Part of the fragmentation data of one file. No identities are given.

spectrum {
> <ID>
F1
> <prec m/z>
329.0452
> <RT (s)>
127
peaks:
(111.055, 130),
(125.071, 50),
(126.079, 821),
(127.086, 999),
(154.074, 106),
(155.081, 154),
(174.971, 142),
(218.013, 67),
(232.029, 95),
(242.013, 78),
(301.050, 235),
(329.045, 140)
}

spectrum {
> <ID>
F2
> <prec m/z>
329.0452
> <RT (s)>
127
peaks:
(111.055, 634),
(125.071, 47),
(126.079, 999),
(127.087, 842),
(154.074, 100),
(155.081, 97),
(174.971, 225),
(218.013, 71),
(232.028, 85),
(242.012, 87),
(301.050, 44)
}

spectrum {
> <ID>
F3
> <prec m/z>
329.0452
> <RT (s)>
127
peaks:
(56.050, 52),
(111.055, 999),
(126.079, 181),
(127.086, 250),
(174.971, 170)
}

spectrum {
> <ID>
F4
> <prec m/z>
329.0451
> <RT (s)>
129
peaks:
(111.055, 999),
(126.079, 172),
(127.086, 248),
(174.971, 185)
}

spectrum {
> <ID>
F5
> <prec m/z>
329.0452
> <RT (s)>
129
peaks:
(111.055, 142),
(126.079, 930),
(127.087, 999),
(154.074, 124),
(155.082, 177),
(174.971, 108),
(216.782, 79),
(218.013, 101),
(232.028, 105),
(242.013, 90),
(301.050, 261),
(329.045, 134)
}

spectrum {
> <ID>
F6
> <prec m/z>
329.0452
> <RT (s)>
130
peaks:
(111.055, 684),
(126.079, 999),
(127.087, 817),
(154.073, 105),
(155.082, 106),
(174.971, 205),
(218.013, 99),
(220.021, 34),
(232.029, 150),
(242.013, 51),
(262.903, 32),
(301.053, 32)
}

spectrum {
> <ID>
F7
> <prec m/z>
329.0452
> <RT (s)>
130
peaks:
(111.055, 999),
(126.079, 195),
(127.087, 193),
(174.971, 128)
}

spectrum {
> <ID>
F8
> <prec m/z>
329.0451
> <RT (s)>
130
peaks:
(111.055, 172),
(126.079, 825),
(127.086, 999),
(154.073, 103),
(155.081, 154),
(174.971, 121),
(216.778, 102),
(232.030, 43),
(242.012, 88),
(301.050, 206),
(329.045, 168)
}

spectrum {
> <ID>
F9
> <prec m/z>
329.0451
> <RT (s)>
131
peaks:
(111.055, 191),
(126.079, 977),
(127.086, 999),
(154.073, 61),
(155.082, 184),
(174.972, 93),
(186.175, 36),
(216.771, 89),
(216.793, 71),
(232.027, 74),
(242.014, 69),
(301.050, 245),
(329.045, 233)
}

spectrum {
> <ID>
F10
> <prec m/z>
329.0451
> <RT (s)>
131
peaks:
(61.922, 34),
(81.963, 36),
(84.889, 31),
(98.984, 36),
(111.055, 640),
(126.079, 999),
(127.087, 695),
(154.073, 74),
(174.971, 183),
(218.012, 47),
(220.019, 59),
(232.029, 59)
}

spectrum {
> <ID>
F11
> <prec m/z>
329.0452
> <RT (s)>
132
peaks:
(111.055, 999),
(126.078, 170),
(127.086, 272),
(174.971, 164),
(244.248, 30)
}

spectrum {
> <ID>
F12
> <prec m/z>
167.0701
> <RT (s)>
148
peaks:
(61.011, 58),
(68.997, 189),
(79.054, 56),
(81.070, 113),
(84.960, 451),
(91.054, 141),
(93.070, 114),
(95.049, 60),
(103.054, 137),
(107.049, 51),
(121.065, 999),
(125.060, 89),
(149.060, 840),
(167.070, 53)
}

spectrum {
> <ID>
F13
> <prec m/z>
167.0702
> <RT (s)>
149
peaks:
(81.070, 38),
(84.960, 350),
(102.970, 37),
(121.065, 238),
(125.060, 104),
(149.060, 999),
(157.011, 70),
(167.070, 467)
}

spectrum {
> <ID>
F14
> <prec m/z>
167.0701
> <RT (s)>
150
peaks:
(61.011, 106),
(68.997, 208),
(81.070, 132),
(84.960, 869),
(91.054, 156),
(93.070, 106),
(95.049, 65),
(102.970, 85),
(103.054, 131),
(121.065, 999),
(125.060, 85),
(149.060, 829),
(157.011, 66),
(167.070, 58)
}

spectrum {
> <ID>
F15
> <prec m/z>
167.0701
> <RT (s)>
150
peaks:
(84.960, 363),
(102.970, 34),
(121.065, 54),
(125.060, 81),
(149.060, 723),
(157.011, 86),
(167.070, 999)
}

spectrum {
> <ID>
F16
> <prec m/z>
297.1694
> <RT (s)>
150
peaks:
(83.986, 61),
(133.101, 259),
(149.095, 107),
(158.109, 148),
(173.133, 999),
(177.126, 117),
(186.104, 120),
(189.128, 76),
(201.127, 63),
(219.137, 109),
(220.005, 114)
}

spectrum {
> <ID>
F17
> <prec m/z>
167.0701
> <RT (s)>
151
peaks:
(84.960, 500),
(102.970, 46),
(121.065, 55),
(125.060, 92),
(139.000, 27),
(141.016, 32),
(149.060, 671),
(157.011, 101),
(167.070, 999)
}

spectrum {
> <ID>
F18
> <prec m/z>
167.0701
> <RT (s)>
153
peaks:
(84.960, 685),
(102.970, 73),
(125.060, 70),
(125.986, 56),
(143.996, 21),
(149.060, 452),
(157.011, 129),
(167.070, 999)
}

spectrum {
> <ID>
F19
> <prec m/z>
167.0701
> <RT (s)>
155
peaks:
(84.960, 999),
(102.970, 92),
(125.060, 59),
(125.986, 31),
(141.015, 56),
(149.059, 526),
(157.011, 204),
(167.070, 715)
}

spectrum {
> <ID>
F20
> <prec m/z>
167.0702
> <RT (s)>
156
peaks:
(84.960, 999),
(102.970, 88),
(121.065, 54),
(125.060, 45),
(149.060, 400),
(157.011, 210),
(167.070, 370)
}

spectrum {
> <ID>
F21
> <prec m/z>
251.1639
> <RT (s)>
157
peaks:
(81.071, 131),
(105.070, 124),
(107.086, 164),
(119.086, 305),
(131.085, 214),
(133.101, 135),
(145.101, 999),
(156.094, 305),
(171.117, 267),
(173.068, 151),
(182.108, 556),
(187.148, 224),
(197.132, 200),
(219.997, 164)
}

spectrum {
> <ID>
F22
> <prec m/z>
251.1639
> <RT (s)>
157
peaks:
(91.054, 358),
(105.070, 885),
(107.085, 204),
(117.070, 203),
(119.086, 741),
(131.086, 678),
(133.101, 190),
(143.086, 272),
(145.101, 999),
(156.093, 326),
(157.101, 225),
(167.085, 770),
(182.110, 257),
(220.011, 327)
}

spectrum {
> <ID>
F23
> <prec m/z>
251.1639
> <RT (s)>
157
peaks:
(107.085, 100),
(119.086, 318),
(145.101, 552),
(154.895, 78),
(156.837, 92),
(171.117, 456),
(173.097, 84),
(173.133, 100),
(179.106, 79),
(182.109, 265),
(187.148, 507),
(197.132, 505),
(215.142, 154),
(233.153, 999)
}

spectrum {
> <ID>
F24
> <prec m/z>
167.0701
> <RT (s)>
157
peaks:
(84.960, 999),
(102.970, 140),
(125.986, 102),
(141.016, 45),
(149.060, 237),
(157.011, 168),
(167.070, 625)
}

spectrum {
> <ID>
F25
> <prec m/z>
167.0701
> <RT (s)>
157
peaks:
(61.011, 101),
(84.960, 999),
(102.970, 117),
(121.065, 172),
(149.060, 208),
(157.011, 153)
}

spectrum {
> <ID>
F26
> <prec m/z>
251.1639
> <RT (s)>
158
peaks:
(105.070, 141),
(107.086, 137),
(119.086, 431),
(131.086, 175),
(133.101, 136),
(145.101, 999),
(156.094, 344),
(159.116, 112),
(171.117, 374),
(182.109, 506),
(187.148, 477),
(197.132, 177),
(220.857, 124),
(233.153, 194)
}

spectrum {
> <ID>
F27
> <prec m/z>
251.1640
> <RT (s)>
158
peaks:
(57.070, 90),
(119.085, 360),
(123.080, 95),
(131.086, 90),
(145.101, 435),
(159.117, 104),
(171.116, 437),
(182.109, 350),
(187.147, 575),
(197.133, 572),
(205.157, 103),
(215.143, 371),
(216.016, 89),
(233.153, 999)
}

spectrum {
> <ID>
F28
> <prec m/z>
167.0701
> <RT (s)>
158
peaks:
(84.960, 999),
(102.970, 91),
(125.986, 97),
(149.060, 251),
(157.011, 156),
(167.070, 530)
}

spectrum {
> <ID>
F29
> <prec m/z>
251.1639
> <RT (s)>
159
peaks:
(67.054, 281),
(91.054, 348),
(105.070, 853),
(107.086, 352),
(117.070, 235),
(119.085, 999),
(121.101, 248),
(131.086, 380),
(143.086, 317),
(145.101, 716),
(156.093, 817),
(167.085, 278),
(182.108, 279),
(220.013, 332)
}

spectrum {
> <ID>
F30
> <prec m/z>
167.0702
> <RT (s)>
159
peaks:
(61.011, 106),
(84.960, 999),
(102.970, 100),
(121.065, 155),
(149.060, 193),
(157.011, 140)
}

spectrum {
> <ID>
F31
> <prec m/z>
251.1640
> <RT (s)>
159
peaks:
(73.901, 96),
(81.070, 103),
(102.884, 96),
(119.085, 133),
(145.101, 130),
(147.116, 130),
(171.116, 110),
(182.109, 133),
(187.148, 393),
(197.132, 366),
(215.144, 129),
(220.855, 143),
(223.039, 97),
(233.154, 999)
}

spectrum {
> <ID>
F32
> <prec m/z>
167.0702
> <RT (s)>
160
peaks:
(61.011, 49),
(84.960, 999),
(102.970, 107),
(121.065, 51),
(149.060, 233),
(157.011, 216),
(167.070, 182)
}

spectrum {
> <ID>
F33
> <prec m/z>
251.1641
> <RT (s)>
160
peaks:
(88.078, 716),
(119.085, 929),
(131.086, 946),
(132.853, 668),
(145.101, 999),
(171.116, 723),
(204.926, 800),
(220.005, 984)
}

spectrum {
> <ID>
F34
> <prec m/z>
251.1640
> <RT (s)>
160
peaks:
(145.101, 953),
(156.094, 770),
(159.148, 765),
(220.014, 999)
}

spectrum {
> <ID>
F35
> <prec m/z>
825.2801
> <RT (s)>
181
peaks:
(71.049, 133),
(85.028, 225),
(129.055, 42),
(299.055, 231),
(355.117, 999)
}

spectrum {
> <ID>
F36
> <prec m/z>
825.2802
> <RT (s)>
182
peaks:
(71.049, 213),
(85.028, 173),
(121.029, 98),
(173.060, 77),
(229.049, 128),
(299.055, 999)
}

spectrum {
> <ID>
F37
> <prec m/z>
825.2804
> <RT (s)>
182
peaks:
(71.049, 159),
(85.028, 205),
(299.054, 212),
(355.117, 999)
}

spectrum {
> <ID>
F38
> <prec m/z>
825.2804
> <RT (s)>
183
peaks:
(71.049, 191),
(85.029, 247),
(97.028, 32),
(220.016, 44),
(299.055, 999),
(355.118, 468),
(532.145, 34)
}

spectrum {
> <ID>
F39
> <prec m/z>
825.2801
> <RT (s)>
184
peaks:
(71.049, 167),
(85.028, 191),
(299.055, 262),
(304.242, 44),
(355.117, 999)
}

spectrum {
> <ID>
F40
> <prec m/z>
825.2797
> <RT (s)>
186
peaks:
(71.049, 135),
(73.028, 142),
(85.028, 158),
(121.028, 73),
(135.044, 87),
(220.008, 105),
(229.049, 88),
(287.045, 77),
(299.054, 999),
(313.070, 113)
}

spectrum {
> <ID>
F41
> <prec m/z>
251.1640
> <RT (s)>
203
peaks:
(71.980, 170),
(93.930, 149),
(96.883, 149),
(119.085, 288),
(131.085, 168),
(145.101, 999),
(156.093, 542),
(171.116, 563),
(173.097, 141),
(182.108, 598),
(187.148, 639),
(197.132, 621),
(220.010, 231),
(233.153, 315)
}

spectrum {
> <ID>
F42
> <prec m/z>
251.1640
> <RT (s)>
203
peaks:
(91.054, 429),
(105.070, 476),
(117.070, 204),
(119.085, 999),
(129.070, 140),
(131.086, 435),
(143.086, 148),
(145.101, 698),
(156.093, 563),
(157.102, 198),
(159.117, 188),
(167.085, 212),
(182.110, 205),
(220.016, 146)
}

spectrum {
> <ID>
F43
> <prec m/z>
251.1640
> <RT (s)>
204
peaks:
(57.070, 90),
(105.070, 117),
(119.086, 597),
(131.085, 338),
(145.101, 999),
(156.094, 223),
(159.117, 344),
(171.117, 317),
(173.097, 91),
(182.108, 597),
(187.149, 313),
(197.133, 271),
(220.007, 117),
(233.154, 351)
}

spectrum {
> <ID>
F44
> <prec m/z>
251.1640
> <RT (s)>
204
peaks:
(91.054, 396),
(105.070, 512),
(117.070, 186),
(119.086, 999),
(129.070, 143),
(130.078, 159),
(131.086, 412),
(133.101, 158),
(143.086, 200),
(145.101, 649),
(156.093, 625),
(157.101, 405),
(167.085, 547),
(182.108, 528)
}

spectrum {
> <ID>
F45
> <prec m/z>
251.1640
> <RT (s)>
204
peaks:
(119.086, 178),
(131.085, 57),
(145.101, 468),
(159.117, 79),
(171.117, 273),
(173.132, 67),
(182.109, 248),
(187.148, 409),
(197.133, 459),
(203.144, 63),
(215.143, 210),
(218.122, 83),
(233.153, 999),
(251.162, 62)
}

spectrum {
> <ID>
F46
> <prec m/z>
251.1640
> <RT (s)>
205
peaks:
(81.070, 157),
(119.085, 911),
(131.085, 225),
(143.084, 164),
(145.101, 999),
(156.093, 230),
(159.118, 198),
(173.132, 191),
(182.109, 838),
(187.148, 174),
(197.132, 179),
(220.004, 341)
}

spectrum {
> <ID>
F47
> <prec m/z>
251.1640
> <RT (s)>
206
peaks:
(76.919, 464),
(78.028, 682),
(89.122, 453),
(91.054, 580),
(97.998, 588),
(117.070, 713),
(119.085, 691),
(129.090, 474),
(133.101, 837),
(145.101, 930),
(156.093, 999),
(167.085, 527),
(182.109, 889),
(220.017, 526)
}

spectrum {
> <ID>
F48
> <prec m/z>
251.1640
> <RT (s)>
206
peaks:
(120.966, 107),
(145.101, 470),
(171.116, 366),
(182.109, 161),
(187.148, 203),
(197.132, 475),
(218.107, 175),
(218.127, 113),
(233.154, 999)
}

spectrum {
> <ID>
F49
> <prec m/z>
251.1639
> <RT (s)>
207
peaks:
(119.086, 808),
(128.162, 796),
(143.085, 999),
(145.100, 917),
(176.934, 734),
(188.891, 655),
(219.998, 929)
}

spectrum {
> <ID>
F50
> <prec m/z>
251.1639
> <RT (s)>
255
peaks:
(83.086, 104),
(97.028, 213),
(111.044, 111),
(123.117, 174),
(145.101, 136),
(163.148, 169),
(165.091, 302),
(187.148, 383),
(191.106, 101),
(205.158, 167),
(215.143, 118),
(221.153, 999),
(233.153, 467),
(251.164, 568)
}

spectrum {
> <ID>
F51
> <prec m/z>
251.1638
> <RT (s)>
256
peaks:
(55.054, 402),
(67.054, 421),
(69.034, 702),
(81.070, 480),
(91.054, 513),
(95.086, 415),
(97.028, 999),
(105.070, 548),
(107.085, 531),
(109.065, 596),
(119.085, 553),
(121.101, 510),
(145.101, 410),
(165.091, 491)
}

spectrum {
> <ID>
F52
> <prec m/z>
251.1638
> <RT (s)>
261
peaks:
(67.054, 399),
(69.034, 701),
(81.070, 482),
(91.054, 500),
(93.070, 404),
(95.086, 401),
(97.028, 999),
(105.070, 585),
(107.086, 576),
(109.065, 651),
(119.086, 577),
(121.101, 593),
(145.101, 465),
(165.091, 499)
}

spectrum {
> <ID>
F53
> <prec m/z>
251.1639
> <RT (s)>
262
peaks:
(97.028, 196),
(107.085, 93),
(111.044, 111),
(123.117, 166),
(145.101, 125),
(163.148, 161),
(165.091, 270),
(187.148, 344),
(191.106, 110),
(205.159, 183),
(215.143, 118),
(221.153, 999),
(233.154, 531),
(251.164, 542)
}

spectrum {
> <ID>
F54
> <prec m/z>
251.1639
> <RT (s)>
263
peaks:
(83.086, 228),
(97.028, 798),
(107.085, 289),
(111.044, 234),
(121.101, 333),
(123.117, 375),
(145.101, 413),
(163.148, 358),
(165.091, 989),
(172.124, 189),
(179.106, 214),
(187.148, 447),
(221.153, 999),
(233.153, 301)
}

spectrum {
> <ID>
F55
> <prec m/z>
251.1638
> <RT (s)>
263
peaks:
(55.055, 382),
(67.054, 424),
(69.034, 652),
(81.070, 507),
(91.054, 525),
(95.086, 417),
(97.028, 999),
(105.070, 599),
(107.085, 439),
(109.065, 611),
(119.085, 554),
(121.101, 516),
(145.101, 393),
(165.091, 455)
}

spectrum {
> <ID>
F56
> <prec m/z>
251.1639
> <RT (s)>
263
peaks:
(83.085, 99),
(97.028, 190),
(111.044, 121),
(123.117, 166),
(145.101, 125),
(163.148, 152),
(165.091, 298),
(187.148, 331),
(191.106, 106),
(205.159, 165),
(215.143, 118),
(221.153, 999),
(233.153, 513),
(251.164, 529)
}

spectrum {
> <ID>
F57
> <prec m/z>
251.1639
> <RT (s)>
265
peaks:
(83.085, 113),
(97.028, 180),
(111.044, 107),
(123.117, 136),
(145.101, 121),
(163.148, 133),
(165.091, 296),
(187.148, 340),
(191.106, 98),
(205.158, 134),
(215.143, 109),
(221.153, 999),
(233.153, 467),
(251.164, 549)
}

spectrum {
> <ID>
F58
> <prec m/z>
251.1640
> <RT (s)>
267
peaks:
(55.055, 394),
(67.054, 355),
(69.034, 667),
(81.070, 491),
(91.054, 531),
(95.085, 432),
(97.028, 999),
(105.070, 614),
(107.085, 526),
(109.065, 642),
(119.085, 581),
(121.101, 500),
(157.101, 387),
(165.091, 519)
}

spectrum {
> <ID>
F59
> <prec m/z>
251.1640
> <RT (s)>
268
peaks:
(97.028, 174),
(111.044, 105),
(121.101, 94),
(123.117, 145),
(145.101, 167),
(163.148, 138),
(165.091, 279),
(187.148, 332),
(191.107, 98),
(205.159, 167),
(215.144, 128),
(221.153, 999),
(233.153, 569),
(251.164, 624)
}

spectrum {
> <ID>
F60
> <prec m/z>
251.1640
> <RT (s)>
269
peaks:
(55.054, 389),
(67.054, 381),
(69.034, 634),
(81.070, 479),
(91.054, 483),
(95.086, 437),
(97.028, 999),
(105.070, 448),
(107.086, 474),
(109.065, 552),
(119.086, 511),
(121.101, 568),
(145.101, 503),
(165.091, 457)
}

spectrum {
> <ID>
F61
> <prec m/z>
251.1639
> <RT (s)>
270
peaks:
(83.085, 105),
(97.028, 211),
(111.044, 110),
(123.117, 156),
(145.101, 124),
(163.148, 157),
(165.091, 282),
(187.148, 377),
(191.107, 116),
(205.159, 186),
(215.143, 106),
(221.153, 999),
(233.153, 619),
(251.164, 596)
}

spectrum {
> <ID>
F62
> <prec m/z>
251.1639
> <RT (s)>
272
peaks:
(55.055, 354),
(67.054, 384),
(69.034, 638),
(81.070, 412),
(91.054, 505),
(95.086, 377),
(97.029, 999),
(105.070, 500),
(107.086, 472),
(109.065, 648),
(119.086, 506),
(121.101, 518),
(145.101, 389),
(165.091, 478)
}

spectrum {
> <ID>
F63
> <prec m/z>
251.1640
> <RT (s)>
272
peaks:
(97.028, 178),
(109.065, 108),
(113.096, 170),
(123.117, 147),
(145.101, 121),
(163.148, 139),
(165.091, 245),
(187.148, 333),
(191.106, 123),
(205.159, 165),
(215.143, 103),
(221.153, 999),
(233.153, 591),
(251.164, 571)
}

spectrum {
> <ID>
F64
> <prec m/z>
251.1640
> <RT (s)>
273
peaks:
(95.086, 314),
(97.028, 773),
(107.086, 339),
(109.065, 606),
(111.044, 273),
(113.096, 520),
(121.101, 296),
(123.117, 348),
(145.101, 487),
(163.148, 322),
(165.091, 793),
(187.148, 444),
(221.153, 999),
(233.154, 273)
}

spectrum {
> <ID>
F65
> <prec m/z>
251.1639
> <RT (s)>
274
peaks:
(95.085, 301),
(97.028, 798),
(107.086, 414),
(109.065, 888),
(113.096, 819),
(121.101, 386),
(123.117, 392),
(145.101, 557),
(163.148, 349),
(165.091, 985),
(179.106, 255),
(187.148, 530),
(221.154, 999),
(233.153, 320)
}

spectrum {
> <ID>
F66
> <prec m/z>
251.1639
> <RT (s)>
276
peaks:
(83.086, 103),
(97.028, 195),
(111.044, 143),
(123.117, 153),
(145.101, 132),
(163.148, 158),
(165.091, 279),
(187.148, 371),
(191.107, 95),
(205.159, 158),
(215.143, 117),
(221.153, 999),
(233.154, 464),
(251.164, 558)
}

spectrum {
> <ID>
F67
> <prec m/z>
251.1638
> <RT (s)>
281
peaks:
(55.055, 419),
(67.054, 485),
(69.034, 611),
(81.070, 634),
(91.054, 496),
(95.085, 474),
(97.028, 999),
(105.070, 489),
(107.085, 594),
(109.065, 598),
(119.085, 568),
(121.101, 591),
(145.101, 507),
(165.091, 526)
}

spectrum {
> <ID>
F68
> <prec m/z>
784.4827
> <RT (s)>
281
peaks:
(95.085, 186),
(109.101, 64),
(121.101, 69),
(175.148, 67),
(177.164, 53),
(189.164, 82),
(191.179, 999),
(201.163, 63),
(203.179, 93),
(205.160, 89),
(205.194, 58),
(219.174, 246),
(304.255, 112),
(409.345, 99)
}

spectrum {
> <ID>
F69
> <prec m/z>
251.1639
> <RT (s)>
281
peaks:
(97.028, 819),
(107.086, 248),
(109.065, 140),
(111.044, 265),
(121.101, 262),
(123.117, 318),
(145.101, 490),
(163.148, 391),
(165.091, 932),
(179.107, 237),
(187.148, 320),
(191.107, 247),
(221.153, 999),
(233.153, 290)
}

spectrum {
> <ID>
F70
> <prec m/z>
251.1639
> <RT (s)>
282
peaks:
(97.028, 199),
(111.044, 73),
(123.117, 144),
(145.101, 155),
(163.148, 137),
(165.091, 234),
(179.107, 75),
(187.148, 345),
(191.106, 68),
(205.159, 78),
(218.126, 68),
(221.153, 999),
(233.154, 444),
(251.164, 433)
}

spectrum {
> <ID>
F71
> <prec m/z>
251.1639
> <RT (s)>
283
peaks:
(55.055, 346),
(69.034, 268),
(81.070, 317),
(91.054, 256),
(93.070, 214),
(95.086, 311),
(97.029, 999),
(105.070, 254),
(107.086, 345),
(109.065, 610),
(119.086, 285),
(121.102, 344),
(165.091, 222),
(220.016, 300)
}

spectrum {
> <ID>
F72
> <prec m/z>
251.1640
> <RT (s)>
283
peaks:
(97.028, 276),
(107.086, 82),
(111.044, 77),
(121.101, 92),
(123.116, 115),
(163.148, 88),
(165.091, 228),
(187.148, 331),
(205.158, 183),
(215.143, 96),
(218.116, 112),
(221.154, 999),
(233.154, 469),
(251.164, 661)
}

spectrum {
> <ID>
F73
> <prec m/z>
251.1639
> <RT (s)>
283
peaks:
(97.028, 523),
(107.085, 183),
(121.101, 207),
(123.080, 136),
(123.117, 473),
(142.069, 150),
(145.101, 219),
(163.147, 442),
(165.091, 808),
(179.106, 151),
(187.148, 282),
(191.106, 148),
(220.016, 203),
(221.154, 999)
}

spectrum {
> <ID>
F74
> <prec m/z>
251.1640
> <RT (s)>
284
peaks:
(69.068, 74),
(107.085, 70),
(145.101, 96),
(163.147, 81),
(165.090, 88),
(187.148, 387),
(191.106, 84),
(205.159, 134),
(218.124, 119),
(221.154, 771),
(233.153, 633),
(251.163, 999)
}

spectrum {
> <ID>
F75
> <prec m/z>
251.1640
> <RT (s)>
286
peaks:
(71.088, 245),
(86.939, 252),
(93.070, 245),
(95.085, 318),
(97.028, 999),
(121.100, 310),
(165.091, 377),
(173.095, 264),
(220.022, 284)
}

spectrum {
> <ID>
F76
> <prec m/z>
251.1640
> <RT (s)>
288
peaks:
(63.926, 132),
(97.029, 129),
(107.086, 159),
(187.148, 269),
(218.110, 263),
(221.153, 999),
(233.153, 282),
(251.164, 679)
}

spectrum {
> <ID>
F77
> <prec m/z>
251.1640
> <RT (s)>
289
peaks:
(75.943, 133),
(97.029, 163),
(123.117, 123),
(125.086, 126),
(144.122, 134),
(165.090, 172),
(174.833, 123),
(187.149, 232),
(205.159, 214),
(218.109, 290),
(218.131, 166),
(221.154, 999),
(233.152, 550),
(251.163, 634)
}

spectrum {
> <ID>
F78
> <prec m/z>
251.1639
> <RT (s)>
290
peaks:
(72.091, 278),
(97.028, 420),
(114.931, 284),
(157.102, 293),
(163.150, 336),
(165.090, 999),
(221.153, 564)
}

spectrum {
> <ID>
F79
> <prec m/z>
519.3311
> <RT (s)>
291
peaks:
(67.054, 265),
(81.070, 311),
(91.054, 251),
(93.070, 485),
(95.085, 490),
(105.070, 738),
(107.085, 778),
(119.085, 999),
(131.085, 591),
(133.101, 490),
(143.085, 236),
(145.101, 716),
(157.101, 287),
(159.117, 497)
}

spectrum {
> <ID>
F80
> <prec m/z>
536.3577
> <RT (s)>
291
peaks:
(187.148, 943),
(213.167, 556),
(220.023, 999),
(417.131, 670)
}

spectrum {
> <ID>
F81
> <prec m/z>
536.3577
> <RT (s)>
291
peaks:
(119.155, 710),
(216.241, 630),
(220.019, 999),
(392.435, 629)
}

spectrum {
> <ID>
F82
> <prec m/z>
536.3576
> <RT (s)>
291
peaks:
(51.120, 449),
(65.607, 440),
(76.354, 442),
(82.177, 487),
(95.513, 457),
(119.086, 719),
(130.361, 497),
(220.026, 999)
}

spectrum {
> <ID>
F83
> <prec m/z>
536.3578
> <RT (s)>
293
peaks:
(84.051, 837),
(121.030, 733),
(197.931, 915),
(301.198, 999),
(401.988, 961),
(513.178, 868)
}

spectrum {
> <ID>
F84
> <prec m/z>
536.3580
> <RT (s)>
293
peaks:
(64.788, 526),
(73.164, 559),
(81.439, 619),
(103.322, 517),
(159.358, 641),
(220.026, 999),
(288.112, 585)
}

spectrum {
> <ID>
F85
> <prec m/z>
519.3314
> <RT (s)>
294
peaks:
(81.070, 257),
(91.054, 241),
(93.070, 278),
(105.070, 667),
(107.086, 239),
(119.086, 999),
(121.101, 335),
(131.086, 279),
(133.101, 258),
(145.101, 641),
(159.118, 210),
(173.132, 357),
(185.133, 223),
(220.028, 247)
}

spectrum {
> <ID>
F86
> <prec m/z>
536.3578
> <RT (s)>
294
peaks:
(59.889, 821),
(165.190, 763),
(220.042, 999),
(317.237, 865),
(362.887, 772),
(499.529, 773)
}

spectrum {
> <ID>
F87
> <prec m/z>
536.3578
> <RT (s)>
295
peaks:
(54.133, 612),
(60.227, 675),
(119.085, 999),
(131.085, 918),
(453.807, 744)
}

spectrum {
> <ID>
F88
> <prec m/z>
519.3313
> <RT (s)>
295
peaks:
(94.105, 218),
(107.085, 248),
(119.086, 323),
(145.100, 369),
(147.117, 290),
(159.117, 329),
(173.132, 426),
(187.148, 986),
(191.143, 231),
(201.164, 767),
(215.054, 525),
(215.079, 999),
(304.259, 269),
(391.296, 244)
}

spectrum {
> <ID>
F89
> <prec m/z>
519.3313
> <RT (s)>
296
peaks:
(67.054, 275),
(105.070, 326),
(107.085, 329),
(119.086, 999),
(131.086, 279),
(145.101, 288),
(160.855, 197),
(185.133, 254),
(220.035, 252),
(232.123, 216)
}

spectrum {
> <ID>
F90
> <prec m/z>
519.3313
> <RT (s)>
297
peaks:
(53.053, 487),
(187.149, 657),
(220.035, 999),
(258.824, 624),
(259.942, 505),
(371.776, 529)
}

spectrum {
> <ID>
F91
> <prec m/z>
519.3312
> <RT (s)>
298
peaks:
(92.958, 565),
(173.133, 642),
(185.132, 749),
(202.106, 672),
(220.027, 999),
(230.199, 582),
(240.207, 846),
(269.852, 587)
}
